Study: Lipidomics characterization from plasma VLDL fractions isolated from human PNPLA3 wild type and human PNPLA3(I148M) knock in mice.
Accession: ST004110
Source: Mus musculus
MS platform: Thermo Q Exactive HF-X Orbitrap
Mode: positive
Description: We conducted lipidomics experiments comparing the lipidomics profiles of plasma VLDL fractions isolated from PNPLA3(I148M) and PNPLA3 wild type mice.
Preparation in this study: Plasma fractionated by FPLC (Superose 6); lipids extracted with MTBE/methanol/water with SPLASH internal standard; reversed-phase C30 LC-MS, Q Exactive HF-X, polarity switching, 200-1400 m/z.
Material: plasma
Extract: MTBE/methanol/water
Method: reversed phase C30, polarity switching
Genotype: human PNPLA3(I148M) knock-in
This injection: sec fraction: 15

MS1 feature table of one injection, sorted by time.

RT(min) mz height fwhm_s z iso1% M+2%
16.17 265.177 1.0e5 27 - - -
16.17 281.234 9.6e4 11 - - -
16.19 587.549 4.3e5 10 1 49 -
16.19 245.136 1.3e5 32 - - -
16.19 275.117 1.1e5 5 - - -
16.19 487.361 1.0e5 10 - - -
16.20 535.502 2.5e5 60 - - -
16.20 413.324 1.4e5 19 - - -
16.20 390.298 1.2e5 6 - - -
16.20 645.499 1.1e5 14 - - -
16.20 281.160 1.0e5 17 - - -
16.22 224.150 1.7e5 297 - - -
16.22 213.171 1.7e5 333 - - -
16.22 496.385 1.4e5 75 - - -
16.22 248.187 1.1e5 5 - - -
16.22 327.202 1.1e5 21 - - -
16.22 256.191 1.0e5 22 - - -
16.23 321.264 1.3e5 32 - - -
16.23 249.146 1.0e5 12 - - -
16.25 381.149 1.3e5 34 - - -
16.25 335.219 1.3e5 7 - - -
16.25 409.372 1.3e5 12 - - -
16.25 689.644 1.2e5 9 - - -
16.25 235.191 1.2e5 12 - - -
16.25 313.996 1.2e5 29 - - -
16.25 227.212 1.1e5 10 - - -
16.25 335.255 1.1e5 22 - - -
16.25 343.246 1.0e5 13 - - -
16.26 264.181 1.1e5 21 - - -
16.26 305.029 1.1e5 13 - - -
16.28 215.139 1.2e5 21 - - -
16.28 263.187 1.1e5 15 - - -
16.28 341.157 1.0e5 26 - - -
16.29 429.319 1.3e5 74 - - -
16.29 770.690 1.3e5 37 - - -
16.29 667.663 9.4e4 21 - - -
16.31 240.153 1.4e5 63 - - -
16.32 392.288 1.1e5 6 - - -
16.32 534.544 1.1e5 20 - - -
16.34 494.476 1.3e5 36 - - -
16.34 219.086 1.2e5 59 - - -
16.34 270.156 1.1e5 95 - - -
16.34 585.477 1.1e5 44 - - -
16.35 204.124 1.0e5 15 - - -
16.37 601.472 1.3e5 49 - - -
16.37 216.159 1.2e5 17 - - -
16.37 546.286 1.2e5 41 - - -
16.37 313.235 1.0e5 23 - - -
16.37 281.160 1.0e5 7 - - -
16.38 503.494 1.4e5 25 - - -
16.38 211.144 1.3e5 4 - - -
16.38 240.181 1.1e5 27 - - -
16.38 266.139 9.6e4 21 - - -
16.39 717.564 4.4e5 9 1 49 -
16.39 235.192 1.4e5 7 - - -
16.39 726.611 1.4e5 7 - - -
16.39 476.307 1.4e5 37 - - -
16.39 432.238 1.3e5 31 - - -
16.39 243.019 1.1e5 14 - - -
16.39 413.324 1.1e5 21 - - -
16.39 305.157 1.1e5 6 - - -
16.39 246.243 1.1e5 8 - - -
16.39 337.198 1.1e5 9 - - -
16.39 228.117 1.0e5 11 - - -
16.39 299.219 9.5e4 7 - - -
16.41 251.223 1.3e5 24 - - -
16.41 353.230 1.3e5 28 - - -
16.41 294.228 1.2e5 14 - - -
16.41 564.536 1.0e5 20 - - -
16.41 271.188 9.6e4 10 - - -
16.42 369.351 2.9e5 7 - - -
16.42 606.510 2.4e5 6 - - -
16.42 293.172 1.6e5 208 - - -
16.42 295.224 1.5e5 165 - - -
16.42 339.214 1.4e5 42 - - -
16.42 665.600 1.3e5 21 - - -
16.42 267.193 1.2e5 18 - - -
16.42 335.219 1.2e5 12 - - -
16.42 633.630 1.2e5 21 - - -
16.42 748.522 1.1e5 12 - - -
16.42 321.204 1.1e5 12 - - -
16.42 302.305 1.1e5 6 - - -
16.44 506.513 2.0e5 200 - - -
16.46 421.352 1.4e5 115 - - -
16.46 231.135 1.4e5 122 - - -
16.46 378.321 1.2e5 19 - - -
16.46 593.512 1.2e5 10 - - -
16.46 221.101 1.1e5 26 - - -
16.47 506.473 3.3e5 14 1 50 -
16.47 588.557 2.8e5 13 - - -
16.47 629.504 1.2e5 9 - - -
16.47 238.166 1.1e5 27 - - -
16.50 360.324 1.1e5 5 - - -
16.53 228.146 1.4e5 20 - - -
16.53 759.674 1.1e5 12 - - -
16.53 306.031 1.1e5 14 - - -
16.53 392.288 1.0e5 10 - - -
16.54 277.202 1.2e5 38 - - -
16.54 487.361 1.1e5 14 - - -
16.54 340.332 1.0e5 9 - - -
16.56 648.572 3.1e5 9 1 55 -
16.56 293.209 1.4e5 118 - - -
16.56 275.147 1.0e5 9 - - -
16.56 203.150 1.0e5 5 - - -
16.57 343.246 1.0e5 6 - - -
16.59 610.519 2.1e5 13 - - -
16.59 557.446 1.5e5 82 - - -
16.59 233.154 1.3e5 17 - - -
16.59 378.321 1.3e5 16 - - -
16.59 272.186 1.1e5 12 - - -
16.59 249.146 9.9e4 16 - - -
16.60 337.138 1.5e5 135 - - -
16.60 293.197 1.1e5 27 - - -
16.60 373.183 1.1e5 11 - - -
16.62 343.224 1.6e5 105 - - -
16.62 349.234 1.2e5 20 - - -
16.62 235.118 1.1e5 11 - - -
16.63 381.149 1.2e5 18 - - -
16.63 283.070 9.6e4 12 - - -
16.65 295.213 1.6e5 118 - - -
16.65 209.165 1.4e5 206 - - -
16.65 256.191 1.1e5 16 - - -
16.65 217.120 1.0e5 5 - - -
16.66 364.305 1.4e5 26 - - -
16.66 1000.902 1.3e5 18 - - -
16.66 740.579 1.3e5 7 - - -
16.66 550.539 1.2e5 24 - - -
16.68 211.093 1.7e5 226 - - -
16.68 263.187 1.4e5 36 - - -
16.68 224.947 1.0e5 8 - - -
16.69 638.573 1.8e5 6 - - -
16.69 222.135 1.4e5 126 - - -
16.69 343.246 1.2e5 10 - - -
16.69 263.149 1.0e5 19 - - -
16.69 265.177 9.5e4 5 - - -
16.71 795.611 2.0e5 11 1 55 -
16.72 769.595 3.7e5 11 1 67 -
16.72 302.234 1.3e5 129 - - -
16.72 215.139 1.2e5 18 - - -
16.72 222.171 1.1e5 12 - - -
16.72 311.145 9.8e4 22 - - -
16.73 790.651 2.3e5 10 1 70 -
16.73 437.193 1.2e5 40 - - -
16.73 281.160 9.8e4 17 - - -
16.75 341.230 1.2e5 6 - - -
16.75 365.192 1.1e5 9 - - -
16.75 409.198 1.1e5 20 - - -
16.75 238.166 1.0e5 7 - - -
16.76 366.139 1.5e5 28 - - -
16.76 266.148 1.3e5 76 - - -
16.76 747.523 1.2e5 21 - - -
16.76 965.915 1.1e5 8 - - -
16.76 289.116 1.0e5 7 - - -
16.76 1072.943 1.0e5 9 - - -
16.78 245.136 1.3e5 17 - - -
16.79 407.335 1.2e5 20 - - -
16.81 216.146 9.8e4 6 - - -
16.81 337.198 9.7e4 14 - - -
16.82 409.255 1.0e5 7 - - -
16.82 299.219 9.8e4 8 - - -
16.84 341.112 1.3e5 8 - - -
16.84 341.157 1.2e5 15 - - -
16.85 271.176 1.3e5 54 - - -
16.85 272.970 1.1e5 11 - - -
16.87 221.101 1.4e5 58 - - -
16.87 251.125 1.2e5 57 - - -
16.87 546.286 1.2e5 39 - - -
16.87 264.181 1.2e5 29 - - -
16.87 294.228 1.1e5 7 - - -
16.87 356.909 1.1e5 10 - - -
16.88 689.644 1.2e5 34 - - -
16.88 660.610 1.0e5 8 - - -
16.88 278.160 9.5e4 11 - - -
16.90 513.420 1.7e5 184 - - -
16.90 392.288 1.2e5 24 - - -
16.91 679.635 1.6e5 72 - - -
16.91 432.238 1.3e5 6 - - -
16.91 256.087 1.3e5 50 - - -
16.91 703.540 1.2e5 15 - - -
16.91 296.207 1.0e5 10 - - -
16.93 315.122 1.4e5 10 - - -
16.93 282.118 1.1e5 11 - - -
16.93 321.264 1.0e5 9 - - -
16.94 353.230 1.2e5 7 - - -
16.96 453.398 1.5e5 151 - - -
16.96 541.451 1.3e5 45 - - -
16.96 430.364 1.2e5 8 - - -
16.97 409.198 1.5e5 11 - - -
16.97 240.190 1.4e5 113 - - -
16.97 251.223 1.3e5 33 - - -
16.97 225.161 1.3e5 8 - - -
16.97 390.298 1.2e5 26 - - -
16.98 665.599 1.5e5 19 - - -
16.98 564.536 1.4e5 30 - - -
16.98 279.157 1.4e5 83 - - -
16.98 228.117 1.4e5 8 - - -
16.98 476.307 1.3e5 13 - - -
16.98 302.234 1.1e5 12 - - -
16.98 259.152 1.1e5 26 - - -
16.98 301.126 1.0e5 10 - - -
16.98 201.124 9.9e4 16 - - -
16.98 667.663 9.4e4 5 - - -
17.00 208.170 9.9e4 6 - - -
17.01 241.070 1.4e5 70 - - -
17.01 740.579 1.3e5 17 - - -
17.01 619.596 1.2e5 15 - - -
17.01 340.332 1.2e5 20 - - -
17.01 286.238 1.1e5 15 - - -
17.01 217.120 9.8e4 14 - - -
17.03 275.117 1.4e5 11 - - -
17.03 723.515 1.3e5 24 - - -
17.03 228.146 1.2e5 10 - - -
17.03 494.477 1.1e5 26 - - -
17.07 265.003 1.6e5 377 - - -
17.09 729.689 3.0e5 6 1 57 -
17.09 754.695 1.8e5 6 - - -
17.09 728.678 1.6e5 6 - - -
17.09 1000.902 1.4e5 10 - - -
17.09 267.193 1.4e5 20 - - -
17.09 743.681 1.2e5 6 - - -
17.10 939.850 3.9e5 7 1 69 46
17.10 961.833 3.3e5 7 1 78 -
17.10 220.935 1.8e5 54 - - -
17.10 623.501 1.4e5 9 - - -
17.10 798.720 1.3e5 6 - - -
17.10 341.230 1.1e5 11 - - -
17.12 432.238 1.2e5 11 - - -
17.12 489.478 9.5e4 7 - - -
17.13 559.491 3.4e5 9 - - -
17.13 564.447 3.1e5 11 - - -
17.13 392.288 1.6e5 11 - - -
17.15 443.334 3.3e5 175 - - -
17.15 323.183 1.5e5 110 - - -
17.15 281.233 1.3e5 24 - - -
17.15 246.120 1.2e5 74 - - -
17.15 240.181 1.1e5 22 - - -
17.15 294.228 1.1e5 17 - - -
17.16 420.332 1.7e5 329 - - -
17.16 224.946 1.2e5 26 - - -
17.16 335.219 1.1e5 31 - - -
17.16 275.147 1.1e5 6 - - -
17.16 736.641 1.1e5 18 - - -
17.17 549.484 2.3e5 10 - - -
17.17 235.191 1.5e5 38 - - -
17.17 207.149 1.3e5 26 - - -
17.17 606.602 9.6e4 8 - - -
17.19 248.187 1.0e5 23 - - -
17.20 216.146 1.2e5 26 - - -
17.20 287.183 1.2e5 10 - - -
17.20 753.614 1.1e5 15 - - -
17.20 364.306 1.1e5 10 - - -
17.22 381.149 1.3e5 32 - - -
17.23 787.668 3.3e5 8 1 52 -
17.23 477.478 1.7e5 102 - - -
17.23 266.148 1.4e5 16 - - -
17.23 414.270 1.4e5 109 - - -
17.25 689.643 1.4e5 18 - - -
17.25 270.156 1.1e5 11 - - -
17.25 320.256 1.1e5 6 - - -
17.26 744.673 1.8e5 163 - - -
17.26 510.403 1.3e5 8 - - -
17.26 407.335 1.1e5 8 - - -
17.26 272.970 1.1e5 14 - - -
17.28 214.050 2.0e5 304 - - -
17.29 453.398 1.5e5 43 - - -
17.29 230.175 1.2e5 15 - - -
17.29 413.324 1.1e5 18 - - -
17.29 201.124 1.1e5 10 - - -
17.29 335.255 1.0e5 13 - - -
17.29 313.235 9.5e4 10 - - -
17.31 577.568 3.2e5 171 - - -
17.31 263.149 1.5e5 33 - - -
17.31 496.385 1.4e5 49 - - -
17.31 337.161 1.2e5 8 - - -
17.31 748.522 1.1e5 10 - - -
17.32 228.146 1.3e5 25 - - -
17.32 315.123 1.3e5 46 - - -
17.32 259.152 1.0e5 11 - - -
17.32 409.372 1.0e5 11 - - -
17.34 405.126 1.4e5 31 - - -
17.34 227.212 1.3e5 87 - - -
17.34 340.332 1.3e5 22 - - -
17.34 430.364 1.3e5 5 - - -
17.34 309.167 1.2e5 14 - - -
17.34 751.633 1.1e5 9 - - -
17.34 278.160 1.1e5 22 - - -
17.34 286.238 1.1e5 8 - - -
17.34 211.144 1.1e5 6 - - -
17.34 341.157 1.1e5 11 - - -
17.34 293.197 1.0e5 5 - - -
17.35 353.230 1.4e5 36 - - -
17.35 235.191 1.2e5 11 - - -
17.35 253.177 1.2e5 8 - - -
17.35 267.193 1.1e5 11 - - -
17.35 606.602 1.1e5 15 - - -
17.37 343.246 1.3e5 26 - - -
17.37 747.524 1.2e5 30 - - -
17.37 307.188 1.0e5 10 - - -
17.38 456.420 2.0e5 9 - - -
17.38 281.160 1.2e5 30 - - -
17.38 790.590 1.1e5 17 - - -
17.38 531.525 9.8e4 8 - - -
17.39 726.612 1.3e5 16 - - -
17.39 487.361 1.2e5 6 - - -
17.41 668.618 1.6e5 20 - - -
17.41 392.288 1.1e5 6 - - -
17.41 265.132 1.1e5 6 - - -
17.41 321.204 1.1e5 36 - - -
17.42 255.218 2.1e5 461 - - -
17.42 258.156 1.4e5 67 - - -
17.42 409.198 1.3e5 14 - - -
17.42 289.116 9.7e4 5 - - -
17.44 305.157 1.6e5 19 - - -
17.44 337.138 1.5e5 26 - - -
17.44 522.508 1.5e5 73 - - -
17.44 432.238 1.2e5 15 - - -
17.44 211.169 1.1e5 5 - - -
17.45 252.181 1.8e5 413 - - -
17.45 364.305 1.2e5 6 - - -
17.45 585.477 1.1e5 11 - - -
17.45 277.202 1.1e5 24 - - -
17.47 593.598 3.0e5 6 1 48 -
17.47 615.581 2.6e5 6 - - -
17.47 216.159 1.3e5 16 - - -
17.47 251.125 1.2e5 18 - - -
17.47 341.230 1.2e5 26 - - -
17.47 240.108 1.1e5 11 - - -
17.47 271.176 1.1e5 21 - - -
17.47 204.124 1.0e5 12 - - -
17.51 520.333 1.1e5 8 - - -
17.51 278.269 1.0e5 18 - - -
17.53 792.672 2.0e5 11 - - -
17.53 242.035 1.6e5 17 - - -
17.54 257.172 1.7e5 382 - - -
17.54 323.183 1.4e5 33 - - -
17.54 279.158 1.2e5 21 - - -
17.54 294.228 1.2e5 19 - - -
17.54 209.165 1.2e5 21 - - -
17.56 372.280 1.6e5 99 - - -
17.56 409.255 1.5e5 19 - - -
17.56 261.196 1.1e5 6 - - -
17.56 289.116 9.7e4 8 - - -
17.57 220.935 1.2e5 14 - - -
17.57 366.139 1.1e5 11 - - -
17.59 797.627 1.4e5 9 - - -
17.59 740.641 1.4e5 7 - - -
17.59 240.153 1.3e5 35 - - -
17.59 302.234 1.2e5 31 - - -
17.60 214.180 1.6e5 84 - - -
17.60 578.571 1.5e5 113 - - -
17.60 689.644 1.4e5 9 - - -
17.60 381.340 1.3e5 24 - - -
17.60 557.446 1.2e5 13 - - -
17.60 204.124 1.1e5 10 - - -
17.60 212.176 1.1e5 25 - - -
17.60 321.240 9.5e4 5 - - -
17.62 373.183 1.2e5 11 - - -
17.63 429.319 1.6e5 42 - - -
17.63 670.634 1.2e5 16 - - -
17.63 275.147 1.1e5 8 - - -
17.63 1027.913 1.1e5 4 - - -
17.64 919.881 2.0e5 6 - - -
17.64 956.876 1.9e5 5 - - -
17.64 211.144 1.2e5 17 - - -
17.64 281.233 9.9e4 13 - - -
17.64 335.255 9.9e4 5 - - -
17.64 476.307 9.6e4 12 - - -
17.66 293.197 9.8e4 8 - - -
17.67 309.167 1.4e5 19 - - -
17.67 321.264 1.3e5 7 - - -
17.69 341.112 1.3e5 4 - - -
17.69 230.175 1.3e5 22 - - -
17.69 220.935 1.2e5 17 - - -
17.72 295.224 1.4e5 55 - - -
17.72 210.099 1.2e5 32 - - -
17.72 497.425 1.2e5 20 - - -
17.72 748.521 1.1e5 11 - - -
17.73 333.240 1.4e5 216 - - -
17.73 263.149 1.4e5 19 - - -
17.73 246.120 1.1e5 15 - - -
17.73 286.238 1.1e5 16 - - -
17.75 563.533 4.0e5 92 - - -
17.75 761.670 1.8e5 8 - - -
17.75 671.642 1.4e5 10 - - -
17.75 235.192 1.3e5 22 - - -
17.75 305.157 1.3e5 8 - - -
17.75 757.694 1.2e5 7 - - -
17.75 266.148 1.1e5 14 - - -
17.76 676.603 3.5e5 8 1 57 -
17.76 965.864 1.4e5 5 - - -
17.78 372.280 2.3e5 161 - - -
17.78 987.846 1.6e5 6 - - -
17.78 307.249 1.5e5 163 - - -
17.78 277.202 1.3e5 40 - - -
17.78 216.159 1.2e5 23 - - -
17.78 311.145 1.1e5 16 - - -
17.78 413.324 1.1e5 9 - - -
17.78 409.372 1.1e5 11 - - -
17.78 430.364 1.0e5 9 - - -
17.79 593.454 3.0e5 5 - - -
